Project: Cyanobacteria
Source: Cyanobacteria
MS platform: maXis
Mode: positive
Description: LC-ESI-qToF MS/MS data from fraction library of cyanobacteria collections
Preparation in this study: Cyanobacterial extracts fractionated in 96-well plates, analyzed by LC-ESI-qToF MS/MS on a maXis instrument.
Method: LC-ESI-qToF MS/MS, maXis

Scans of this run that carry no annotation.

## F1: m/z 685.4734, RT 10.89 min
strong (>30%): 226.950
medium (5-30%): 645.879 640.101 618.735 617.565 617.423 538.508 430.917 429.798 424.029 388.219 378.914 368.224 365.266 362.928 358.941 331.264 327.172 320.863 317.158 316.136 315.124 298.104 294.128 291.130 286.966 275.168 269.094 259.128 243.934 225.039 222.057 219.107 216.109 158.964 115.058

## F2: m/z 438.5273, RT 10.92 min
strong (>30%): 410.087 393.251 392.115 389.161 380.699 371.161 334.318 284.812 270.306 244.040 243.282 242.286 227.178 216.917 214.244 204.997 189.017 170.029

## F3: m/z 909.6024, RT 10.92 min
strong (>30%): 632.260 631.254 555.233 494.564 226.952
medium (5-30%): 864.800 770.848 737.530 703.869 702.868 674.170 634.878 633.276 614.246 613.245 599.248 587.259 582.215 581.216 566.882 557.221 544.279 538.228 537.220 498.898 495.561 441.297 432.936 430.912 409.205 363.929 362.926 334.933 320.863 315.015 235.125

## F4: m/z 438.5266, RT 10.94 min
strong (>30%): 436.334 382.261 371.823 359.224 324.815 312.290 280.286 273.069 243.939 242.282 214.246 186.885 142.945 125.129

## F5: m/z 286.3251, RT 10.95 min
strong (>30%): 284.297 284.037
medium (5-30%): 273.148 245.173 243.136 205.102 204.863 202.865 201.128 149.131

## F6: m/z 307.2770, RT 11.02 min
strong (>30%): 305.167
medium (5-30%): 305.297 304.949 304.334 261.223 260.891 249.107 247.131 240.892 238.908 168.866 159.098 158.962 135.080 118.123

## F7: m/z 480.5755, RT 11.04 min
strong (>30%): 478.535 475.893 450.362 450.029 441.302 431.849 419.224 418.833 411.073 410.258 404.970 370.329 353.230 297.031 285.109 257.310 243.943 242.281 239.202 230.241 228.240 226.953 214.218 184.079 137.133
medium (5-30%): 478.422 477.490 477.311 445.800 442.303

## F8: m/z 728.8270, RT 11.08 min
strong (>30%): 686.441 685.438
medium (5-30%): 688.447 687.448 686.748 686.586 686.372 685.590 640.768 556.773 549.718 524.832 512.951 500.901 490.885 488.864 456.850 442.825 430.915 420.881 420.794 403.258 348.986 346.214 322.879 320.862 276.157 252.879 250.183 249.135 243.938 226.952 184.882 171.082 158.962 146.111

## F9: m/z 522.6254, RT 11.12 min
strong (>30%): 520.579 518.994 506.568 456.834 455.310 388.855 363.082 359.198 346.238 325.213 321.857 320.863 305.149 302.177 271.323 270.313 268.297 253.879 184.888
medium (5-30%): 284.296 252.875

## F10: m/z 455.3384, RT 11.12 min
strong (>30%): 416.326 413.263 320.861 264.818 261.022 257.309 253.869 235.148 184.886

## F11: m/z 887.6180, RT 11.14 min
strong (>30%): 610.270 609.264 608.260 592.262 591.259
medium (5-30%): 885.554 828.075 611.271 593.255 573.251 559.229 551.260 550.246 549.245 548.234 541.809 537.243 536.231 532.234 531.232 521.260 515.251 505.242 504.243 503.246 475.212 455.307 430.909 424.232 226.948
weak (<5%): 589.229 563.263 504.203 502.254 352.846 159.969

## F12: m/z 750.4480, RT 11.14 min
strong (>30%): 711.379 710.380 709.376
medium (5-30%): 746.846 712.376 695.340 693.343 653.305 226.948 158.965
weak (<5%): 747.840 713.384 709.546 707.817 706.515 685.501 678.433 634.957 567.044 550.941 479.844 461.087 447.889 447.142 403.254 389.843 387.206 345.231 341.237 333.153 324.799 289.144 260.090 247.280 207.096 177.007

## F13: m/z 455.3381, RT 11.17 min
strong (>30%): 453.793 453.517 453.295 453.231 452.805 452.510 452.473 452.304 451.716 451.321 449.827 415.306 397.147 388.846 385.168 382.299 369.190 354.806 329.182 321.863 320.862 275.177 261.028 253.285 252.870 244.135 231.854 226.951 218.758 184.887 175.949 158.964 144.979 136.059

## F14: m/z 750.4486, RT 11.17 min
strong (>30%): 711.373 710.383 709.378
medium (5-30%): 747.846 747.773 746.830 720.962 712.385 709.083 705.029 696.336 695.342 694.343 693.342 671.354 636.136 510.259 487.188 463.154 455.331 445.246 442.889 414.770 412.863 394.790 388.837 379.913 363.931 320.855 318.901 314.929 299.882 275.167 226.950 175.108 158.968

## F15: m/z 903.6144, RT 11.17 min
strong (>30%): 226.950
medium (5-30%): 886.555 816.580 808.354 770.846 702.863 685.480 634.870 631.252 627.312 626.284 625.263 613.243 608.246 606.297 581.217 566.882 566.246 565.227 538.257 537.281 537.230 503.240 498.893 492.204 430.909 424.449 365.097 362.660 345.231 299.173 294.940 292.961 213.146 160.982 158.960

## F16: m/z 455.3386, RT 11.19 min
strong (>30%): 453.806 453.521 453.465 452.514 452.298 422.018 416.971 413.338 405.092 404.832 395.163 389.211 388.848 385.182 342.312 321.865 320.154 319.065 319.002 315.151 270.879 261.012 256.268 252.881 240.903 227.253 226.951 216.920 188.031 185.887 184.889 175.952 174.956 144.977 107.967

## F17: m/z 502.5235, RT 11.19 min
strong (>30%): 500.522 500.268 499.380 499.271 473.206 437.244 390.732 388.847 362.928 343.016 321.872 320.863 252.878 249.146 245.141 227.947 226.952 184.892 135.054
medium (5-30%): 499.342 456.834 182.900

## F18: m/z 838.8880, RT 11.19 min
strong (>30%): 702.860 430.913 226.950
medium (5-30%): 770.845 754.456 731.541 721.797 643.922 636.888 634.868 583.254 568.904 567.887 566.889 556.793 546.234 533.167 524.824 521.794 503.329 498.899 489.229 472.890 457.824 450.795 389.769 362.921 297.201 294.933 291.094 242.924 230.931 227.952 200.944 158.962 90.973

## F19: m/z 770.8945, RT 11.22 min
strong (>30%): 634.874 566.887 498.895 430.910 226.950
medium (5-30%): 769.276 767.684 767.490 704.861 704.629 703.872 702.847 636.688 602.863 600.461 501.904 500.905 499.902 499.041 494.537 431.918 407.230 387.236 362.924 337.109 330.835 307.970 301.207 283.101 267.183 263.122 243.936 235.128 158.964 108.081 96.038

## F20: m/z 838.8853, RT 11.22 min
strong (>30%): 226.950
medium (5-30%): 808.517 770.853 704.859 703.864 702.861 654.779 634.936 634.869 601.179 584.256 583.250 566.885 536.563 534.591 525.829 498.894 469.282 465.207 431.910 430.911 394.869 385.309 370.096 362.923 349.161 294.935 291.120 252.882 244.954 243.952 201.966 158.956

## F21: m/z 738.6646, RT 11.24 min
strong (>30%): 566.887 430.913 362.922 226.950
medium (5-30%): 736.705 736.596 736.523 736.475 735.540 735.473 654.820 645.437 643.749 634.874 593.818 530.994 530.962 498.904 481.550 464.873 457.168 447.887 439.268 424.244 404.911 363.168 361.149 342.230 342.197 294.929 266.981 263.878 158.964 152.083 144.101 139.108

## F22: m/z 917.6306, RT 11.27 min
strong (>30%): 639.281 553.268 552.269 551.262
medium (5-30%): 885.559 844.817 832.572 831.575 830.579 715.834 651.885 641.288 640.283 608.265 607.250 606.252 580.253 579.311 579.256 563.265 555.277 537.249 533.995 506.724 506.249 503.238 493.266 481.554 479.235 430.942 430.910 362.917 310.918 294.935 226.952 158.962

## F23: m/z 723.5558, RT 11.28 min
strong (>30%): 686.438 685.437
medium (5-30%): 721.613 721.474 720.809 720.649 719.929 719.814 719.458 703.440 686.614 686.191 634.889 599.883 524.832 522.891 499.901 497.417 467.266 466.548 460.123 447.888 388.850 362.904 361.233 352.892 344.186 328.224 326.176 320.881 279.071 259.173 243.940 226.947 184.889 158.964

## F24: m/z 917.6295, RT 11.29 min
strong (>30%): 831.571 552.266 551.263
medium (5-30%): 913.791 832.570 830.571 779.586 717.579 640.279 639.276 638.263 622.285 608.257 607.257 591.256 580.265 579.250 578.284 563.262 553.271 551.176 514.410 511.772 495.562 488.380 488.217 438.512 430.910 397.687 352.820 320.856 279.144 279.097 226.953 174.937 158.966

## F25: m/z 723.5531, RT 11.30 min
strong (>30%): 686.437 685.434
medium (5-30%): 721.470 720.146 687.531 687.451 687.046 632.724 498.891 466.549 449.942 420.894 354.921 329.209 300.169 253.276 244.930 233.111 226.947 158.962 127.035
weak (<5%): 685.586 663.452 557.761 528.874 524.836 436.945 388.850 370.270 365.273 361.233 318.862 249.143 242.928 223.114 200.956

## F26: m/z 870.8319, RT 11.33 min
strong (>30%): 227.004
medium (5-30%): 869.076 868.778 867.963 867.766 867.047 854.909 847.238 748.947 732.785 703.044 589.596 587.592 567.023 565.942 499.044 499.007 494.667 455.439 441.286 435.007 431.016 429.024 397.181 378.298 363.007 352.926 350.962 303.335 254.947 252.940 252.190 229.011 228.009 159.003 148.142

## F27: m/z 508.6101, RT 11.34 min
strong (>30%): 508.613 506.871 506.678 506.519 506.466 505.476 470.442 469.438 441.396 421.350 414.359 373.313 372.245 363.009 256.322 227.007 221.163 184.930 171.044 159.002
medium (5-30%): 506.970 505.939 479.183 474.411 439.257 376.010 273.202 231.916 178.142 172.167

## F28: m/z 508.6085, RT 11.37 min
strong (>30%): 506.565 506.482 505.373 491.535 489.806 469.329 452.373 439.128 433.881 426.972 371.155 368.369 362.942 292.866 270.315 256.296 256.269 250.194 242.937 240.894 226.946

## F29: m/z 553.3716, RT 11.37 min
strong (>30%): 498.281 497.279
medium (5-30%): 499.285 442.214 441.213 226.947
weak (<5%): 551.618 550.620 534.594 519.175 515.288 514.447 500.783 498.219 497.093 496.778 493.535 490.790 490.406 482.531 474.737 414.290 392.387 385.158 368.350 352.884 346.994 320.236 309.234 301.167 298.307 277.030 261.151 252.880 203.100 109.100

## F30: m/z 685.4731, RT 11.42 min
strong (>30%): 683.460 362.923 235.128 226.952
medium (5-30%): 672.096 638.688 636.477 618.073 615.517 614.880 608.771 566.885 550.221 547.395 522.594 515.387 498.896 435.267 430.923 419.285 416.875 414.964 395.208 379.912 378.888 353.937 352.799 345.288 345.236 301.220 274.153 259.135 249.154 219.060 158.970 95.087

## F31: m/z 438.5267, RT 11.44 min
strong (>30%): 173.062
medium (5-30%): 436.450 389.957 372.258 371.248 363.022 321.940 308.133 187.236 184.931

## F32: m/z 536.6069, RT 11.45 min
strong (>30%): 534.961 534.686 534.580 534.505 534.446 533.687 533.632 532.518 520.721 503.464 489.924 471.911 453.887 451.898 398.920 303.302 283.351 267.056 266.013 264.217 230.981 184.925

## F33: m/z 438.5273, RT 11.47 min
strong (>30%): 173.102
medium (5-30%): 371.349 339.821 165.163 159.040 133.051

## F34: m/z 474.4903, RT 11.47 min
strong (>30%): 472.723 472.562 472.333 471.556 471.339 433.362 407.465 363.100 270.160 201.052 199.229 173.195 172.198

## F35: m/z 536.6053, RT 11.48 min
strong (>30%): 535.090 534.814 534.731 534.606 533.634 533.592 520.827 490.085 488.051 469.559 466.003 431.131 385.361 318.940 303.960 300.316 290.955 253.006 229.067 227.061 159.036 130.048 129.017

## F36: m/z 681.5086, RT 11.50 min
strong (>30%): 679.855 679.762 678.817 663.770 661.826 635.201 626.156 625.141 567.168 566.983 495.495 364.113 363.429 363.091 362.409 361.413 359.376 353.348 353.254 344.409 313.325 307.311 289.309 273.274 255.034 252.997 251.243 249.300 235.236 227.056 224.232 213.239 207.200 184.971 159.040 152.156

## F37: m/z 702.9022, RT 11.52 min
strong (>30%): 431.119 363.098 227.059
medium (5-30%): 701.074 700.868 700.778 635.189 579.667 567.160 539.649 500.132 499.138 433.126 432.124 383.396 367.399 359.389 358.387 357.372 329.330 315.148 313.319 295.077 287.307 275.258 259.274 249.227 247.290 243.042 219.202 159.037
weak (<5%): 519.722 314.344 305.326 272.325 48.007

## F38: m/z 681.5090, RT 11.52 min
strong (>30%): 678.768 663.837 663.791 496.499 470.820 449.511 382.467 380.096 363.100 360.393 351.417 329.322 321.316 321.020 313.325 291.296 289.310 273.271 254.991 249.269 232.221 227.057 135.158
medium (5-30%): 679.740 555.623 513.603 499.139 495.500 431.144 300.313 275.296 233.223 195.232 184.980 159.038 149.064

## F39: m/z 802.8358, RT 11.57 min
strong (>30%): 431.121 363.097 227.058
medium (5-30%): 800.990 799.549 783.912 752.658 703.209 635.169 569.177 567.160 547.124 521.698 499.141 466.759 465.118 448.505 448.123 412.447 404.436 401.415 392.483 391.411 363.392 321.012 275.286 259.028 228.065 177.177 177.140 160.048 159.035 146.187 136.173 135.068 109.114

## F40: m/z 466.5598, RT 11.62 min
strong (>30%): 464.739 464.656 457.054 453.923 446.682 425.354 405.870 399.392 370.986 369.129 352.964 329.394 321.126 316.774 250.020 229.060 228.062 227.244 227.056 210.211 201.164 201.059 181.192 160.045 159.041 151.180
